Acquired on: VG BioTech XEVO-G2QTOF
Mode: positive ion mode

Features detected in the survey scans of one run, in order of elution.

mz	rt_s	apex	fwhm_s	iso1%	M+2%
1116.223	204	7.0e2	1	-	-
560.108	204	6.7e2	1	-	-
167.145	204	4.8e2	1	-	-
145.027	204	1.2e3	2	-	-
763.113	204	6.5e2	3	34	-
1115.186	204	4.8e2	1	-	-
760.113	204	4.6e2	0	-	-
337.091	204	4.3e2	1	-	-
449.042	204	1.1e3	4	-	-
175.060	204	8.3e2	2	-	-
504.187	204	6.6e2	1	-	-
129.054	204	6.4e2	2	-	-
761.091	204	5.3e2	1	-	-
151.111	204	5.2e2	2	-	-
207.141	204	4.7e2	1	-	-
145.031	204	9.1e2	1	-	-
395.056	204	5.5e2	3	-	-
110.019	204	5.2e2	2	-	-
157.049	204	9.4e2	3	-	-
449.030	204	7.4e2	3	-	-
139.039	204	6.7e2	2	-	-
400.173	204	5.5e2	1	-	-
762.103	204	6.4e2	1	-	-
111.044	205	4.7e2	2	-	-
578.269	205	1.0e3	1	-	-
504.171	205	5.2e2	2	-	-
760.102	205	6.4e2	1	-	-
1115.210	205	4.6e2	2	-	-
601.092	205	4.3e2	2	-	-
470.151	205	1.1e3	1	-	-
303.098	205	5.0e2	1	-	-
579.269	205	5.0e2	2	-	-
730.195	205	4.2e2	2	-	-
330.174	205	4.6e2	1	-	-
261.093	205	5.1e2	1	-	-
139.041	205	4.5e2	1	-	-
180.037	205	8.2e2	1	-	-
400.167	205	5.2e2	1	34	-
762.124	205	4.2e2	1	-	-
504.191	206	1.2e3	2	-	-
727.215	206	5.7e2	1	-	-
139.038	206	5.9e2	1	-	-
385.119	206	4.9e2	2	33	-
225.076	206	6.0e2	2	-	-
478.654	206	4.9e2	2	-	-
158.962	206	5.6e2	2	-	-
175.058	206	5.3e2	2	-	-
147.044	206	5.0e2	1	-	-
341.140	206	1.3e3	3	-	-
191.141	206	5.7e2	1	-	-
191.146	206	5.5e2	2	-	-
225.073	206	4.2e2	1	-	-
612.160	206	1.4e3	0	-	-
175.073	206	5.1e2	1	-	-
178.056	206	4.7e2	2	-	-
393.050	207	6.8e2	1	-	-
613.176	207	7.5e2	1	-	-
119.086	208	1.1e3	3	-	-
164.115	208	5.5e2	3	-	-
151.073	208	5.1e2	3	-	-
145.099	208	5.4e2	1	-	-
226.151	208	1.3e3	3	-	-
158.959	208	4.9e2	1	-	-
440.116	208	4.5e2	2	-	-
325.069	208	5.0e2	2	-	-
151.148	208	1.1e3	3	-	-
370.127	208	1.0e3	2	-	-
227.164	208	7.0e2	3	-	-
85.065	208	5.5e2	2	-	-
549.256	208	5.4e2	2	-	-
470.224	208	4.5e2	1	-	-
613.167	208	9.4e2	2	-	-
578.254	208	5.6e2	1	-	-
289.078	208	5.4e2	2	-	-
389.215	208	4.6e2	2	-	-
607.256	208	4.2e2	1	-	-
119.084	209	1.3e3	2	-	-
227.158	209	5.4e2	2	-	-
421.138	209	4.3e2	1	-	-
211.133	209	5.1e2	3	-	-
165.091	209	4.9e2	3	-	-
130.049	209	4.6e2	2	-	-
535.143	209	4.6e2	1	-	-
162.136	209	6.1e2	3	-	-
137.096	209	8.0e2	4	-	-
123.116	209	6.5e2	2	-	-
150.099	209	5.8e2	3	-	-
370.133	209	1.2e3	2	22	-
388.145	209	5.7e2	1	-	-
597.160	209	5.5e2	1	-	-
227.170	209	4.6e2	2	-	-
459.714	209	5.5e2	0	-	-
459.209	209	4.4e2	1	-	-
191.142	210	1.2e3	3	-	-
121.101	210	6.6e2	3	-	-
307.090	210	4.3e2	1	31	-
773.386	210	4.3e2	1	-	-
226.148	210	1.0e3	1	-	-
123.116	210	4.6e2	1	-	-
597.172	210	6.1e2	2	-	-
371.142	210	6.7e2	1	-	-
459.205	210	9.5e2	3	-	-
668.234	210	6.1e2	2	-	-
191.138	210	4.9e2	1	-	-
370.128	210	6.0e2	1	-	-
131.085	210	6.0e2	3	-	-
233.084	210	8.9e2	3	-	-
191.149	210	4.5e2	1	-	-
669.239	210	4.5e2	2	-	-
107.085	211	4.9e2	1	-	-
459.708	211	5.0e2	2	-	-
622.267	211	6.3e2	3	38	-
145.048	211	4.6e2	1	-	-
435.125	211	4.9e2	3	-	-
148.047	211	9.0e2	2	17	-
273.074	211	7.7e2	1	-	-
492.191	211	5.8e2	1	-	-
369.189	211	4.6e2	1	-	-
622.257	211	4.5e2	1	-	-
205.087	211	6.3e2	1	-	-
709.201	211	5.1e2	4	-	-
325.110	211	4.5e2	1	-	-
463.158	211	6.9e2	1	32	-
668.236	212	1.3e3	2	-	-
198.119	212	7.8e2	2	-	-
474.176	212	1.0e3	2	35	-
442.223	212	5.6e2	1	-	-
149.097	212	5.4e2	1	-	-
371.151	212	1.2e3	3	-	-
321.146	212	5.9e2	1	-	-
604.257	212	5.6e2	2	-	-
478.112	212	4.2e2	2	-	-
645.127	212	4.3e2	1	-	-
433.113	212	6.8e2	2	-	-
645.153	212	9.6e2	2	-	-
319.045	212	9.1e2	2	-	-
519.192	212	6.1e2	1	-	-
578.252	212	5.3e2	1	37	-
409.125	212	4.6e2	2	-	-
182.082	212	4.4e2	2	-	-
293.102	213	1.1e3	3	-	-
273.074	213	8.6e2	1	-	-
531.149	213	6.4e2	1	-	-
442.234	213	4.4e2	1	-	-
130.967	213	4.2e2	4	-	-
578.262	213	4.8e2	2	-	-
371.146	213	8.5e2	1	-	-
182.078	213	4.8e2	1	-	-
319.048	213	6.2e2	1	-	-
387.202	213	4.9e2	2	-	-
325.113	213	4.5e2	0	-	-
627.179	213	6.5e2	2	-	-
219.102	213	6.1e2	2	-	-
249.113	213	4.6e2	2	-	-
645.145	213	6.1e2	1	-	-
339.111	213	5.4e2	3	-	-
337.088	214	9.3e2	0	-	-
465.104	214	5.6e2	2	-	-
176.151	214	4.3e2	2	-	-
173.132	214	1.2e3	3	-	-
668.240	214	4.9e2	1	-	-
205.125	214	4.4e2	1	-	-
627.164	214	1.1e3	2	38	-
611.175	214	4.3e2	2	-	-
425.153	214	4.3e2	1	-	-
293.101	215	1.2e3	2	-	-
164.041	215	5.8e2	2	-	-
293.106	215	1.1e3	1	23	-
636.249	215	6.6e2	2	-	-
627.177	215	4.8e2	1	-	-
181.050	215	4.7e2	3	-	-
330.131	215	5.2e2	1	-	-
158.961	215	9.6e2	6	-	-
207.065	215	5.8e2	3	-	-
525.195	215	4.3e2	1	-	-
625.178	215	1.1e3	2	-	-
225.150	215	8.9e2	2	-	-
368.174	215	5.3e2	2	-	-
223.134	215	4.3e2	1	-	-
219.100	216	5.5e2	3	-	-
709.203	216	5.3e2	2	47	-
330.116	216	8.2e2	1	-	-
383.147	216	6.2e2	3	-	-
418.162	216	6.4e2	2	-	-
803.198	216	6.2e2	2	48	-
562.267	216	5.8e2	1	-	-
504.268	216	5.0e2	1	-	-
636.256	216	4.6e2	1	56	-
227.164	216	6.0e2	1	-	-
293.105	216	5.9e2	1	-	-
525.187	216	5.5e2	1	-	-
760.299	216	5.4e2	2	-	-
173.059	216	6.7e2	2	-	-
636.246	216	4.4e2	1	59	-
522.194	216	6.1e2	2	-	-
209.116	216	4.3e2	1	-	-
342.133	216	1.2e3	1	-	-
781.238	216	7.5e2	2	-	-
409.124	216	4.8e2	1	-	-
371.207	216	4.4e2	2	-	-
369.131	217	4.4e2	2	-	-
504.187	217	1.1e3	2	-	-
419.170	217	8.0e2	3	-	-
788.336	217	4.5e2	1	-	-
235.096	217	9.9e2	2	-	-
383.154	217	4.6e2	2	-	-
781.222	217	5.3e2	3	-	-
110.020	217	5.1e2	4	-	-
217.085	217	5.6e2	3	-	-
158.961	217	1.1e3	5	-	-
449.107	217	6.3e2	1	-	-
504.196	217	6.1e2	3	-	-
133.101	218	8.6e2	2	-	-
725.249	218	6.4e2	5	-	-
191.143	218	1.4e3	4	-	-
130.966	218	5.1e2	4	-	-
209.152	218	5.5e2	1	-	-
620.259	218	5.3e2	1	-	-
133.098	218	4.3e2	2	-	-
620.251	218	6.9e2	3	-	-
223.135	218	4.9e2	3	-	-
934.237	219	1.2e3	3	-	-
209.155	219	4.8e2	2	-	-
622.263	219	4.4e2	2	-	-
610.191	219	4.4e2	2	58	-
648.217	220	6.2e2	3	-	-
637.244	220	9.6e2	2	-	-
171.021	220	5.0e2	3	-	-
307.130	220	1.1e3	3	-	-
449.108	220	1.0e3	4	-	-
451.127	220	6.5e2	3	-	-
375.067	220	5.1e2	2	-	-
181.120	221	5.6e2	2	-	-
451.118	221	5.5e2	1	-	-
289.073	221	5.5e2	1	-	-
210.151	221	5.3e2	2	-	-
370.126	221	4.3e2	1	-	-
934.262	221	8.6e2	1	-	-
624.281	221	8.4e2	3	-	-
370.116	221	6.5e2	0	-	-
207.065	221	5.1e2	4	-	-
637.254	221	7.8e2	2	-	-
625.168	221	1.0e3	4	-	-
387.202	221	6.5e2	3	-	-
208.141	221	4.4e2	1	-	-
393.073	221	6.7e2	1	-	-
625.159	221	1.3e3	3	-	-
293.100	221	6.8e2	1	-	-
209.156	221	6.7e2	1	-	-
219.145	221	5.3e2	1	-	-
235.182	221	4.3e2	1	-	-
407.076	221	5.4e2	2	-	-
666.211	222	1.3e3	1	-	-
235.179	222	5.1e2	2	-	-
135.116	222	4.8e2	1	-	-
626.161	222	4.5e2	1	-	-
463.089	222	1.1e3	2	-	-
665.210	222	1.2e3	4	-	-
916.257	222	9.5e2	1	35	-
183.137	222	5.7e2	4	-	-
307.124	222	4.6e2	1	-	-
225.149	222	1.0e3	9	-	-
434.201	222	5.6e2	2	-	-
210.151	222	5.6e2	2	-	-
455.139	222	5.2e2	1	-	-
624.288	222	7.6e2	3	50	-
463.084	222	7.2e2	3	39	-
110.019	222	5.0e2	1	-	-
455.129	222	4.4e2	3	-	-
209.153	222	9.7e2	5	-	-
933.237	223	1.2e3	1	-	-
705.225	223	5.4e2	1	-	-
665.203	223	8.2e2	1	-	-
520.197	223	5.1e2	2	-	-
538.211	223	5.1e2	1	-	-
243.180	223	5.9e2	1	-	-
425.166	223	4.5e2	1	-	-
387.201	223	1.2e3	3	25	-
375.155	223	1.1e3	2	-	-
432.257	223	8.4e2	2	-	-
227.165	223	4.7e2	3	-	-
147.116	223	5.2e2	1	-	-
432.266	223	6.2e2	1	-	-
223.133	223	5.0e2	2	-	-
163.111	223	5.3e2	3	-	-
537.208	223	1.3e3	3	-	-
243.177	223	9.7e2	2	-	-
515.225	223	5.5e2	2	-	-
233.118	223	5.2e2	2	-	-
373.067	224	1.2e3	3	-	-
425.157	224	9.6e2	2	29	-
171.024	224	4.9e2	1	-	-
208.141	224	4.6e2	2	-	-
520.207	224	4.5e2	2	-	-
195.138	224	6.4e2	2	-	-
319.044	224	5.4e2	3	-	-
935.275	224	8.2e2	1	-	-
466.102	224	8.0e2	2	-	-
393.074	224	7.3e2	2	-	-
932.216	224	8.5e2	2	-	-
223.131	225	8.1e2	2	-	-
373.061	225	6.1e2	1	-	-
177.127	225	5.0e2	1	-	-
613.173	225	7.7e2	1	-	-
706.237	225	6.1e2	1	-	-
517.140	225	6.9e2	0	-	-
401.158	225	5.7e2	3	-	-
466.122	225	4.5e2	1	-	-
412.205	225	7.2e2	1	-	-
935.249	225	5.8e2	1	22	-
919.242	225	4.8e2	1	-	-
706.248	225	4.7e2	1	-	-
417.157	225	8.9e2	1	34	-
391.084	226	9.8e2	1	-	-
209.116	226	6.4e2	1	-	-
917.269	226	1.2e3	2	-	-
664.209	226	5.7e2	0	47	-
365.131	226	7.4e2	1	-	-
145.049	226	6.2e2	2	-	-
163.059	226	5.3e2	1	-	-
223.134	226	5.2e2	0	-	-
434.154	226	5.5e2	2	-	-
425.163	226	4.5e2	1	-	-
706.244	226	4.4e2	1	-	-
417.164	226	8.9e2	2	-	-
918.270	226	7.7e2	2	-	-
259.082	226	6.4e2	2	-	-
209.119	226	5.2e2	2	-	-
668.241	226	4.3e2	2	-	-
191.143	226	7.0e2	1	-	-
110.019	226	4.5e2	1	-	-
517.139	226	7.9e2	1	-	-
449.109	226	7.3e2	1	-	-
932.259	226	6.8e2	1	-	-
127.039	226	5.4e2	1	-	-
355.102	226	4.8e2	1	-	-
145.046	227	4.4e2	1	-	-
933.290	227	1.4e3	1	-	-
934.248	227	8.2e2	2	-	-
97.027	227	4.4e2	2	-	-
417.153	227	8.6e2	1	-	-
355.107	227	4.9e2	1	-	-
107.085	227	4.6e2	4	-	-
259.076	227	4.3e2	1	-	-
148.047	227	7.9e2	3	-	-
448.110	227	6.9e2	2	-	-
124.112	227	5.2e2	2	-	-
523.193	227	4.2e2	1	-	-
263.150	227	6.6e2	2	-	-
259.085	227	5.8e2	1	-	-
339.110	228	8.1e2	1	-	-
483.294	228	5.2e2	1	-	-
148.043	228	5.1e2	1	-	-
917.252	228	9.8e2	0	62	-
517.127	228	5.6e2	3	-	-
148.051	228	4.7e2	1	-	-
177.054	228	8.4e2	4	15	-
482.190	228	7.7e2	2	-	-
582.333	228	8.9e2	2	-	-
916.273	228	6.5e2	1	-	-
355.101	228	4.5e2	1	-	-
175.148	228	4.5e2	2	-	-
932.263	229	4.6e2	1	-	-
523.185	229	4.3e2	1	-	-
251.130	229	4.3e2	1	-	-
372.209	229	1.2e3	1	-	-
191.141	229	6.8e2	2	-	-
135.118	229	4.9e2	2	-	-
198.122	229	5.6e2	2	-	-
665.203	229	5.0e2	1	-	-
583.329	229	4.2e2	2	-	-
620.262	229	1.4e3	1	-	-
756.424	229	4.8e2	1	-	-
630.197	229	7.3e2	1	-	-
1042.387	229	6.4e2	1	65	-
482.181	229	6.2e2	2	-	-
582.322	229	5.7e2	1	-	-
986.323	229	6.7e2	1	-	-
590.182	229	6.0e2	1	-	-
665.212	229	4.5e2	2	-	-
933.284	230	7.6e2	2	59	42
623.256	230	7.0e2	1	-	-
836.280	230	5.3e2	1	-	-
133.100	230	4.9e2	1	-	-
534.275	230	1.4e3	1	-	-
664.210	230	9.4e2	1	-	-
481.172	230	1.2e3	2	-	-
756.411	230	6.2e2	1	-	-
1035.393	230	6.2e2	1	-	-
1042.396	230	9.5e2	1	39	-
208.137	230	4.6e2	1	-	-
678.244	230	4.4e2	2	-	-
151.111	230	1.1e3	3	-	-
1180.444	230	1.0e3	1	-	-
664.194	230	6.7e2	1	-	-
623.296	230	4.7e2	1	-	-
836.299	230	4.5e2	1	-	-
678.229	230	7.6e2	2	-	-
986.312	230	5.5e2	1	-	-
1006.375	230	4.5e2	2	72	-
